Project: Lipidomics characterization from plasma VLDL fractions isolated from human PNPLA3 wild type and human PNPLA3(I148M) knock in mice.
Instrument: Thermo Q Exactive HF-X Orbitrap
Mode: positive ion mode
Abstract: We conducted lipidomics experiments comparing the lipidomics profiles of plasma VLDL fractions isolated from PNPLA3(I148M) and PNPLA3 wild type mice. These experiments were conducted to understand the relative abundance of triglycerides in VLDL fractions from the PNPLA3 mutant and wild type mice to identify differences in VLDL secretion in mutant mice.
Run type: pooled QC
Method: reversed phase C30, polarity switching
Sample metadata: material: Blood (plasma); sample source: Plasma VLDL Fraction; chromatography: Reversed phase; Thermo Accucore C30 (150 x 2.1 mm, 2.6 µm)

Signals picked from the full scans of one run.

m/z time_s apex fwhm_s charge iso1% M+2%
606.261 376 8.8e5 11 - - -
774.707 376 2.2e5 18 - - -
816.718 376 2.3e5 22 - - -
688.197 377 7.4e5 12 - - -
670.207 377 6.2e5 12 1 65 51
388.211 377 2.5e5 40 1 26 -
748.683 378 2.8e5 24 - - -
721.585 378 2.6e5 23 - - -
343.154 378 2.2e5 22 - - -
784.675 378 2.1e5 19 - - -
554.175 378 1.9e5 30 - - -
683.656 378 6.9e5 24 - - -
659.512 379 4.9e5 42 - - -
668.189 379 4.9e5 12 1 49 -
615.486 379 5.8e5 44 - - -
607.262 379 4.7e5 12 1 58 -
798.691 379 2.3e5 22 1 38 -
453.397 380 3.4e5 67 - - -
752.226 380 2.9e5 10 1 76 56
534.204 380 1.9e5 10 1 45 -
408.308 380 3.1e5 36 - - -
483.408 384 4.6e5 60 - - -
355.281 384 2.1e5 33 - - -
628.499 384 9.9e5 61 - - -
760.577 385 3.9e5 54 - - -
497.423 385 4.2e5 63 - - -
717.554 385 2.4e5 45 - - -
227.035 385 2.1e5 5 - - -
672.525 385 7.0e5 55 - - -
439.382 385 3.3e5 111 - - -
601.471 385 3.0e5 31 - - -
746.562 386 6.3e5 43 - - -
762.180 386 3.1e5 44 - - -
513.419 386 3.0e5 38 - - -
776.573 386 2.5e5 33 - - -
399.250 386 2.1e5 19 - - -
790.588 386 4.5e5 37 - - -
585.476 386 4.4e5 52 1 27 -
380.336 386 3.9e5 45 - - -
332.331 386 2.0e5 36 - - -
